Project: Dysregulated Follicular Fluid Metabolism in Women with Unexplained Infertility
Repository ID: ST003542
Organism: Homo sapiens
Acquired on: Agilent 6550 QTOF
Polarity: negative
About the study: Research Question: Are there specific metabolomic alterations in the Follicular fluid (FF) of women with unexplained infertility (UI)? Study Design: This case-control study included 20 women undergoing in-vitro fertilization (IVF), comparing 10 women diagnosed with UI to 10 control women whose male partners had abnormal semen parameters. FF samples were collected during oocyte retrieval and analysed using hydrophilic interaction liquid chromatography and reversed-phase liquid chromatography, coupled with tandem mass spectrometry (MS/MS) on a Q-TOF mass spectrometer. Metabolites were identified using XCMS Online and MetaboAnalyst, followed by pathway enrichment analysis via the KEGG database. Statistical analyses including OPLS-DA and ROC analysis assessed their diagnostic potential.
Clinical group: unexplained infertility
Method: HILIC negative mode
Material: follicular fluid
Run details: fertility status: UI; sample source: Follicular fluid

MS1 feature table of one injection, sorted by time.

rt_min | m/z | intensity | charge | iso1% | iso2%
17.27 | 530.2014 | 1.2e3 | - | - | -
17.27 | 731.5135 | 1.1e3 | - | - | -
17.27 | 684.5955 | 1.1e3 | - | - | -
17.27 | 849.6468 | 9.9e2 | - | - | -
17.27 | 547.0687 | 9.5e2 | - | - | -
17.27 | 116.9931 | 8.9e2 | - | - | -
17.27 | 401.0698 | 8.7e2 | - | - | -
17.27 | 283.1050 | 8.6e2 | - | - | -
17.27 | 360.0992 | 8.6e2 | - | - | -
17.27 | 351.0863 | 8.3e2 | - | - | -
17.27 | 268.7963 | 7.9e2 | - | - | -
17.27 | 460.1632 | 7.6e2 | - | - | -
17.27 | 656.9399 | 7.4e2 | - | - | -
17.27 | 469.2755 | 7.0e2 | - | - | -
17.27 | 279.1231 | 6.0e2 | - | - | -
17.30 | 817.1300 | 1.6e3 | - | - | -
17.30 | 402.1300 | 1.4e3 | - | - | -
17.30 | 759.5448 | 1.0e3 | - | - | -
17.30 | 489.1534 | 1.0e3 | - | - | -
17.30 | 419.0736 | 8.5e2 | - | - | -
17.30 | 425.0810 | 8.3e2 | - | - | -
17.30 | 728.6245 | 7.2e2 | - | - | -
17.30 | 746.6269 | 7.2e2 | - | - | -
17.30 | 433.0624 | 6.3e2 | - | - | -
17.30 | 659.5307 | 6.1e2 | - | - | -
17.36 | 773.5599 | 1.7e3 | 1 | 63 | 47
17.36 | 842.1292 | 1.7e3 | 1 | 56 | -
17.36 | 433.1659 | 9.6e2 | - | - | -
17.36 | 442.0970 | 7.8e2 | - | - | -
17.36 | 174.0543 | 7.6e2 | - | - | -
17.36 | 758.6603 | 7.6e2 | - | - | -
17.36 | 528.2167 | 5.9e2 | - | - | -
17.40 | 333.1007 | 1.5e3 | - | - | -
17.40 | 431.1665 | 1.3e3 | - | - | -
17.40 | 309.0460 | 9.5e2 | - | - | -
17.40 | 401.0727 | 8.0e2 | - | - | -
17.40 | 774.6665 | 7.4e2 | - | - | -
17.40 | 250.0703 | 6.3e2 | - | - | -
17.40 | 756.6533 | 5.2e2 | - | - | -
17.40 | 829.6160 | 5.1e2 | - | - | -
17.45 | 246.0526 | 1.5e3 | - | - | -
17.45 | 198.9501 | 1.4e3 | - | - | -
17.45 | 386.1453 | 9.0e2 | - | - | -
17.45 | 310.9859 | 8.4e2 | - | - | -
17.45 | 328.0155 | 6.3e2 | - | - | -
17.45 | 514.2036 | 5.7e2 | - | - | -
17.45 | 217.0235 | 5.7e2 | - | - | -
17.48 | 163.0006 | 1.4e3 | - | - | -
17.48 | 291.0320 | 1.0e3 | - | - | -
17.48 | 323.0251 | 8.4e2 | - | - | -
17.48 | 386.1405 | 7.8e2 | - | - | -
17.48 | 320.0892 | 7.5e2 | - | - | -
17.48 | 281.2430 | 4.9e2 | - | - | -
17.53 | 403.3002 | 1.7e3 | - | - | -
17.58 | 375.2693 | 1.2e3 | - | - | -
17.58 | 174.9490 | 1.0e3 | - | - | -
17.58 | 356.9922 | 6.6e2 | - | - | -
17.58 | 572.0638 | 5.9e2 | - | - | -
17.62 | 235.9159 | 6.9e2 | - | - | -
17.62 | 195.9017 | 6.0e2 | - | - | -
17.62 | 721.0231 | 5.2e2 | - | - | -
17.62 | 109.0266 | 5.0e2 | - | - | -
17.67 | 270.0358 | 9.4e2 | - | - | -
17.67 | 270.8930 | 8.3e2 | - | - | -
17.67 | 682.0971 | 4.7e2 | - | - | -
17.71 | 214.9096 | 1.4e3 | - | - | -
17.71 | 685.0070 | 6.8e2 | - | - | -
17.71 | 765.0192 | 5.5e2 | - | - | -
17.71 | 293.8857 | 5.1e2 | - | - | -
17.71 | 155.9437 | 4.9e2 | - | - | -
17.71 | 323.0694 | 4.8e2 | - | - | -
17.71 | 759.0180 | 4.4e2 | - | - | -
17.75 | 274.8756 | 9.1e2 | - | - | -
17.75 | 774.1457 | 8.4e2 | - | - | -
17.75 | 664.0900 | 7.6e2 | - | - | -
17.75 | 310.8956 | 7.2e2 | - | - | -
17.75 | 897.0181 | 5.9e2 | - | - | -
17.75 | 703.0153 | 5.3e2 | - | - | -
17.75 | 621.0046 | 5.0e2 | - | - | -
17.75 | 669.0155 | 4.7e2 | - | - | -
17.75 | 710.0119 | 4.4e2 | - | - | -
17.79 | 327.0190 | 1.5e3 | - | - | -
17.79 | 617.0521 | 1.1e3 | - | - | -
17.79 | 431.0820 | 1.0e3 | - | - | -
17.79 | 724.0737 | 8.7e2 | 1 | 73 | -
17.79 | 234.9851 | 6.6e2 | - | - | -
17.79 | 637.0709 | 6.6e2 | - | - | -
17.79 | 173.0784 | 6.0e2 | - | - | -
17.79 | 313.0943 | 5.6e2 | - | - | -
17.79 | 741.0013 | 5.2e2 | - | - | -
17.79 | 503.0776 | 5.0e2 | - | - | -
17.83 | 298.0303 | 1.2e3 | - | - | -
17.83 | 123.9463 | 9.5e2 | - | - | -
17.83 | 769.0103 | 6.4e2 | - | - | -
17.83 | 779.0124 | 6.1e2 | - | - | -
17.83 | 813.0148 | 5.9e2 | - | - | -
17.83 | 961.0379 | 5.9e2 | - | - | -
17.83 | 729.0932 | 5.8e2 | - | - | -
17.83 | 215.0062 | 5.8e2 | - | - | -
17.83 | 256.0549 | 5.5e2 | - | - | -
17.83 | 433.0625 | 5.0e2 | - | - | -
17.83 | 855.0221 | 4.8e2 | - | - | -
17.83 | 967.0194 | 4.4e2 | - | - | -
17.88 | 871.0090 | 7.7e2 | - | - | -
17.88 | 340.0380 | 7.2e2 | - | - | -
17.88 | 733.0073 | 7.0e2 | - | - | -
17.88 | 847.6359 | 5.9e2 | - | - | -
17.88 | 841.0207 | 5.7e2 | - | - | -
17.88 | 823.0141 | 5.3e2 | - | - | -
17.88 | 741.0127 | 5.2e2 | - | - | -
17.92 | 118.0270 | 9.1e2 | - | - | -
17.92 | 290.0621 | 8.6e2 | - | - | -
17.92 | 721.0024 | 6.6e2 | - | - | -
17.92 | 669.0074 | 6.1e2 | - | - | -
17.92 | 987.0208 | 6.0e2 | - | - | -
17.92 | 281.0513 | 5.9e2 | - | - | -
17.92 | 656.9924 | 5.6e2 | - | - | -
17.92 | 197.9675 | 5.0e2 | - | - | -
17.94 | 773.1419 | 1.6e3 | - | - | -
17.94 | 457.1755 | 8.0e2 | - | - | -
17.94 | 415.1430 | 6.8e2 | - | - | -
17.94 | 907.0209 | 6.5e2 | - | - | -
17.94 | 114.9317 | 6.0e2 | - | - | -
17.94 | 965.0201 | 5.1e2 | - | - | -
17.94 | 572.9933 | 4.7e2 | - | - | -
17.94 | 118.9245 | 4.5e2 | - | - | -
17.98 | 755.1316 | 9.8e2 | - | - | -
17.98 | 125.9431 | 9.4e2 | - | - | -
17.98 | 333.0954 | 7.3e2 | - | - | -
17.98 | 771.0160 | 7.2e2 | - | - | -
17.98 | 375.0969 | 7.1e2 | - | - | -
17.98 | 372.1031 | 6.8e2 | - | - | -
17.98 | 763.0143 | 6.5e2 | - | - | -
17.98 | 689.0075 | 6.1e2 | - | - | -
17.98 | 665.0077 | 5.5e2 | - | - | -
17.98 | 969.0233 | 5.5e2 | - | - | -
17.98 | 856.9996 | 5.0e2 | - | - | -
17.98 | 437.0505 | 5.0e2 | - | - | -
17.98 | 622.9901 | 4.9e2 | - | - | -
17.98 | 913.0075 | 4.8e2 | - | - | -
18.01 | 607.0021 | 6.1e2 | - | - | -
18.01 | 712.9999 | 5.9e2 | - | - | -
18.01 | 895.0078 | 5.8e2 | - | - | -
18.01 | 695.0090 | 5.6e2 | - | - | -
18.01 | 707.0100 | 5.3e2 | - | - | -
18.06 | 415.0499 | 1.1e3 | - | - | -
18.06 | 167.0172 | 7.8e2 | - | - | -
18.06 | 725.0025 | 7.4e2 | - | - | -
18.06 | 263.0495 | 6.6e2 | - | - | -
18.06 | 699.0097 | 6.6e2 | - | - | -
18.06 | 681.0063 | 6.1e2 | - | - | -
18.06 | 792.5239 | 5.8e2 | - | - | -
18.06 | 661.0018 | 5.7e2 | - | - | -
18.06 | 981.0084 | 5.1e2 | - | - | -
18.06 | 991.0265 | 4.6e2 | - | - | -
18.10 | 843.0150 | 7.8e2 | - | - | -
18.10 | 943.0136 | 6.9e2 | 1 | 87 | 108
18.10 | 809.0133 | 6.8e2 | - | - | -
18.10 | 155.8623 | 6.8e2 | - | - | -
18.10 | 815.0165 | 6.8e2 | - | - | -
18.10 | 821.0134 | 6.6e2 | - | - | -
18.10 | 901.0019 | 6.5e2 | - | - | -
18.10 | 879.0125 | 6.1e2 | - | - | -
18.10 | 699.0785 | 6.1e2 | - | - | -
18.10 | 995.0133 | 5.5e2 | - | - | -
18.10 | 759.0042 | 5.4e2 | - | - | -
18.10 | 578.9973 | 5.2e2 | - | - | -
18.10 | 626.9933 | 5.0e2 | - | - | -
18.10 | 672.9941 | 5.0e2 | - | - | -
18.12 | 132.8969 | 1.0e3 | - | - | -
18.12 | 891.0200 | 7.2e2 | - | - | -
18.12 | 323.0212 | 7.0e2 | - | - | -
18.12 | 593.0019 | 6.5e2 | - | - | -
18.12 | 638.9889 | 6.3e2 | - | - | -
18.12 | 895.0209 | 6.1e2 | - | - | -
18.12 | 667.0071 | 6.0e2 | - | - | -
18.12 | 829.1197 | 5.7e2 | - | - | -
18.12 | 957.0115 | 5.6e2 | - | - | -
18.12 | 206.9888 | 4.4e2 | - | - | -
18.14 | 117.9258 | 1.2e3 | - | - | -
18.14 | 877.0133 | 7.6e2 | - | - | -
18.14 | 802.1316 | 7.5e2 | - | - | -
18.14 | 793.0087 | 7.1e2 | - | - | -
18.14 | 775.0038 | 7.0e2 | - | - | -
18.14 | 692.9950 | 6.3e2 | - | - | -
18.14 | 899.0145 | 6.3e2 | - | - | -
18.14 | 853.0260 | 5.6e2 | - | - | -
18.14 | 401.1690 | 5.4e2 | - | - | -
18.15 | 327.1950 | 1.0e3 | - | - | -
18.15 | 391.0914 | 1.0e3 | - | - | -
18.15 | 911.0233 | 6.1e2 | - | - | -
18.15 | 732.0145 | 4.6e2 | - | - | -
18.19 | 255.0443 | 1.0e3 | - | - | -
18.19 | 137.8890 | 8.9e2 | - | - | -
18.19 | 139.0012 | 7.2e2 | - | - | -
18.19 | 193.9755 | 7.1e2 | - | - | -
18.19 | 773.0045 | 7.0e2 | - | - | -
18.19 | 623.0031 | 6.8e2 | - | - | -
18.19 | 845.0114 | 6.7e2 | - | - | -
18.19 | 967.0192 | 6.6e2 | - | - | -
18.19 | 560.9966 | 6.5e2 | - | - | -
18.19 | 710.9944 | 6.5e2 | - | - | -
18.19 | 823.0038 | 6.4e2 | - | - | -
18.19 | 909.0169 | 6.3e2 | - | - | -
18.19 | 797.0055 | 6.3e2 | - | - | -
18.19 | 640.9901 | 6.1e2 | - | - | -
18.19 | 893.0073 | 6.0e2 | - | - | -
18.19 | 933.0262 | 5.8e2 | - | - | -
18.19 | 808.9968 | 5.8e2 | - | - | -
18.19 | 953.0223 | 5.5e2 | - | - | -
18.19 | 974.9989 | 5.5e2 | - | - | -
18.19 | 432.1301 | 5.4e2 | - | - | -
18.19 | 173.8251 | 5.3e2 | - | - | -
18.19 | 499.1557 | 4.8e2 | - | - | -
18.23 | 847.0149 | 7.2e2 | - | - | -
18.23 | 610.9985 | 7.0e2 | - | - | -
18.23 | 783.0146 | 7.0e2 | - | - | -
18.23 | 779.0191 | 6.3e2 | - | - | -
18.23 | 729.0041 | 6.0e2 | - | - | -
18.23 | 372.1298 | 5.6e2 | - | - | -
18.23 | 961.0178 | 5.6e2 | - | - | -
18.23 | 979.0125 | 5.2e2 | - | - | -
18.23 | 697.0007 | 5.1e2 | - | - | -
18.28 | 195.9724 | 9.7e2 | - | - | -
18.28 | 323.0247 | 7.3e2 | - | - | -
18.28 | 703.0038 | 7.2e2 | - | - | -
18.28 | 813.1362 | 7.1e2 | - | - | -
18.28 | 885.0121 | 6.9e2 | - | - | -
18.28 | 811.3727 | 6.8e2 | - | - | -
18.28 | 653.0019 | 6.7e2 | - | - | -
18.28 | 760.9977 | 6.5e2 | - | - | -
18.28 | 865.0077 | 6.3e2 | - | - | -
18.28 | 745.5282 | 6.2e2 | - | - | -
18.28 | 859.0130 | 6.0e2 | - | - | -
18.28 | 304.0569 | 5.8e2 | - | - | -
18.28 | 820.5494 | 5.6e2 | - | - | -
18.28 | 791.0166 | 5.4e2 | - | - | -
18.28 | 756.1345 | 5.2e2 | - | - | -
18.28 | 332.0786 | 5.2e2 | - | - | -
18.30 | 724.0753 | 8.7e2 | 1 | 53 | -
18.30 | 617.0561 | 8.6e2 | - | - | -
18.30 | 947.0067 | 8.2e2 | - | - | -
18.30 | 277.0464 | 7.9e2 | - | - | -
18.30 | 829.0162 | 7.4e2 | - | - | -
18.30 | 442.0657 | 6.6e2 | - | - | -
18.30 | 755.0112 | 6.3e2 | - | - | -
18.30 | 951.0071 | 6.0e2 | - | - | -
18.30 | 983.0158 | 6.0e2 | - | - | -
18.30 | 745.0085 | 6.0e2 | - | - | -
18.30 | 517.0512 | 5.2e2 | - | - | -
18.30 | 323.0735 | 5.0e2 | - | - | -
18.31 | 330.0835 | 1.2e3 | - | - | -
18.31 | 578.9947 | 8.4e2 | - | - | -
18.31 | 360.1312 | 8.2e2 | - | - | -
18.31 | 694.9912 | 7.5e2 | - | - | -
18.31 | 421.3026 | 7.2e2 | - | - | -
18.31 | 751.0003 | 6.5e2 | - | - | -
18.31 | 513.1723 | 6.5e2 | - | - | -
18.31 | 963.0217 | 6.2e2 | - | - | -
18.31 | 713.0108 | 6.2e2 | - | - | -
18.31 | 955.0203 | 6.0e2 | - | - | -
18.31 | 329.1965 | 5.9e2 | - | - | -
18.31 | 736.4494 | 5.4e2 | - | - | -
18.31 | 997.0203 | 5.2e2 | - | - | -
18.31 | 802.0117 | 5.1e2 | - | - | -
18.35 | 318.0582 | 7.9e2 | - | - | -
18.35 | 883.0168 | 7.4e2 | - | - | -
18.35 | 644.9996 | 7.3e2 | - | - | -
18.35 | 973.0331 | 6.1e2 | - | - | -
18.35 | 665.0061 | 5.6e2 | - | - | -
18.35 | 696.4518 | 4.5e2 | - | - | -
18.38 | 841.1315 | 1.2e3 | - | - | -
18.38 | 147.0057 | 9.3e2 | - | - | -
18.38 | 431.1693 | 8.2e2 | - | - | -
18.38 | 769.0080 | 7.6e2 | - | - | -
18.38 | 298.1512 | 6.9e2 | - | - | -
18.38 | 646.9873 | 6.8e2 | - | - | -
18.38 | 455.1663 | 6.8e2 | - | - | -
18.38 | 580.9958 | 6.7e2 | - | - | -
18.38 | 911.0106 | 6.3e2 | - | - | -
18.38 | 913.0285 | 6.2e2 | - | - | -
18.38 | 575.0093 | 5.9e2 | - | - | -
18.38 | 138.0168 | 5.8e2 | - | - | -
18.38 | 155.8625 | 5.0e2 | - | - | -
18.43 | 801.0140 | 8.8e2 | - | - | -
18.43 | 409.2648 | 7.8e2 | - | - | -
18.43 | 313.0932 | 7.5e2 | - | - | -
18.43 | 766.9989 | 7.2e2 | - | - | -
18.43 | 851.0101 | 7.0e2 | - | - | -
18.43 | 905.0168 | 6.5e2 | - | - | -
18.43 | 825.0142 | 6.3e2 | - | - | -
18.43 | 602.9954 | 5.9e2 | - | - | -
18.43 | 442.0969 | 5.2e2 | - | - | -
18.43 | 137.0317 | 4.6e2 | - | - | -
18.48 | 662.9908 | 8.1e2 | - | - | -
18.48 | 919.0109 | 8.0e2 | - | - | -
18.48 | 915.0271 | 7.3e2 | - | - | -
18.48 | 835.0130 | 7.1e2 | 1 | 72 | -
18.48 | 809.0103 | 7.0e2 | - | - | -
18.48 | 767.0078 | 7.0e2 | - | - | -
18.48 | 849.0216 | 6.8e2 | - | - | -
18.48 | 515.0567 | 6.0e2 | - | - | -
18.48 | 629.3765 | 5.7e2 | - | - | -
18.48 | 991.0239 | 5.3e2 | - | - | -
18.48 | 829.1174 | 4.9e2 | - | - | -
18.49 | 414.1033 | 9.7e2 | - | - | -
18.49 | 465.0590 | 9.5e2 | - | - | -
18.49 | 640.9940 | 9.0e2 | - | - | -
18.49 | 781.0126 | 7.7e2 | - | - | -
18.49 | 773.0033 | 7.2e2 | - | - | -
18.49 | 811.0081 | 7.0e2 | - | - | -
18.49 | 765.0077 | 6.7e2 | - | - | -
18.49 | 422.1023 | 6.3e2 | - | - | -
18.49 | 919.0202 | 6.2e2 | - | - | -
18.49 | 404.1376 | 6.1e2 | - | - | -
18.49 | 570.9961 | 5.5e2 | - | - | -
18.49 | 600.9946 | 5.1e2 | - | - | -
18.49 | 544.2012 | 5.1e2 | - | - | -
18.51 | 610.9915 | 7.9e2 | - | - | -
18.51 | 869.0173 | 7.5e2 | - | - | -
18.51 | 853.0060 | 7.5e2 | - | - | -
18.51 | 443.0896 | 7.4e2 | - | - | -
18.51 | 733.0074 | 6.9e2 | - | - | -
18.51 | 891.0092 | 6.8e2 | - | - | -
18.51 | 993.0394 | 5.6e2 | - | - | -
18.51 | 270.0364 | 4.8e2 | - | - | -
18.53 | 588.9993 | 9.0e2 | - | - | -
18.53 | 789.0091 | 8.9e2 | - | - | -
18.53 | 742.9982 | 7.8e2 | - | - | -
18.53 | 719.0093 | 7.2e2 | - | - | -
18.53 | 472.1644 | 7.2e2 | - | - | -
18.53 | 674.9986 | 6.9e2 | - | - | -
18.53 | 903.0178 | 6.8e2 | - | - | -
18.53 | 325.0556 | 6.8e2 | - | - | -
18.53 | 867.0135 | 6.7e2 | - | - | -
18.53 | 679.0011 | 6.6e2 | - | - | -
18.53 | 998.1069 | 6.2e2 | - | - | -
18.53 | 965.0151 | 6.0e2 | - | - | -
18.53 | 999.0097 | 6.0e2 | - | - | -
18.53 | 440.2745 | 5.9e2 | - | - | -
18.53 | 420.1095 | 5.9e2 | - | - | -
18.53 | 985.0327 | 5.1e2 | - | - | -
18.53 | 496.9907 | 4.6e2 | - | - | -
18.56 | 449.1674 | 9.1e2 | - | - | -
18.56 | 168.0303 | 8.4e2 | - | - | -
18.56 | 915.0150 | 6.3e2 | - | - | -
18.56 | 401.1707 | 6.0e2 | - | - | -
18.56 | 699.0716 | 5.8e2 | - | - | -
18.56 | 989.0132 | 5.7e2 | - | - | -
18.56 | 863.0071 | 5.6e2 | - | - | -
18.56 | 540.9969 | 5.3e2 | - | - | -
18.56 | 174.0557 | 4.6e2 | - | - | -
18.61 | 384.1302 | 8.4e2 | - | - | -
18.61 | 560.9980 | 6.7e2 | - | - | -
18.61 | 654.9955 | 6.6e2 | - | - | -
18.61 | 885.0191 | 6.4e2 | - | - | -
18.61 | 971.0275 | 6.0e2 | - | - | -
18.61 | 933.0122 | 6.0e2 | - | - | -
18.61 | 332.0852 | 5.8e2 | - | - | -
18.61 | 635.0098 | 5.7e2 | - | - | -
18.61 | 729.0075 | 5.5e2 | - | - | -
18.61 | 613.2365 | 5.0e2 | - | - | -
18.65 | 261.0520 | 1.3e3 | - | - | -
18.65 | 685.0081 | 7.3e2 | - | - | -
18.65 | 351.0884 | 6.7e2 | - | - | -
18.65 | 955.0328 | 6.4e2 | - | - | -
18.65 | 959.0303 | 6.1e2 | - | - | -
18.65 | 823.0210 | 6.1e2 | - | - | -
18.65 | 975.0188 | 6.0e2 | - | - | -
18.65 | 637.0048 | 5.9e2 | - | - | -
18.65 | 619.0059 | 5.5e2 | - | - | -
18.65 | 548.9881 | 4.7e2 | - | - | -
18.69 | 340.0403 | 9.1e2 | - | - | -
18.69 | 153.8650 | 8.9e2 | - | - | -
18.69 | 167.0176 | 8.7e2 | - | - | -
18.69 | 372.1306 | 8.1e2 | - | - | -
18.69 | 360.1308 | 7.7e2 | - | - | -
18.69 | 171.0155 | 7.5e2 | - | - | -
18.69 | 360.0990 | 7.4e2 | - | - | -
18.69 | 831.0225 | 7.3e2 | - | - | -
18.69 | 931.0121 | 7.0e2 | - | - | -
18.69 | 889.0066 | 6.8e2 | - | - | -
18.69 | 921.0191 | 6.7e2 | - | - | -
18.69 | 571.0029 | 6.7e2 | - | - | -
18.69 | 594.9926 | 5.5e2 | - | - | -
18.71 | 190.9953 | 1.1e3 | - | - | -
18.71 | 721.0057 | 8.9e2 | - | - | -
18.71 | 144.9662 | 7.7e2 | - | - | -
18.71 | 869.0026 | 7.1e2 | - | - | -
18.71 | 715.0001 | 6.6e2 | - | - | -
18.71 | 925.0152 | 6.5e2 | - | - | -
18.71 | 681.0016 | 6.2e2 | - | - | -
18.71 | 873.0227 | 5.9e2 | - | - | -
18.71 | 677.0050 | 5.8e2 | - | - | -
18.71 | 585.0030 | 5.6e2 | - | - | -
18.71 | 514.9865 | 5.3e2 | - | - | -
18.71 | 626.9935 | 5.3e2 | - | - | -
18.73 | 323.0248 | 9.7e2 | - | - | -
18.73 | 383.1714 | 9.2e2 | - | - | -
18.73 | 465.0621 | 9.0e2 | - | - | -
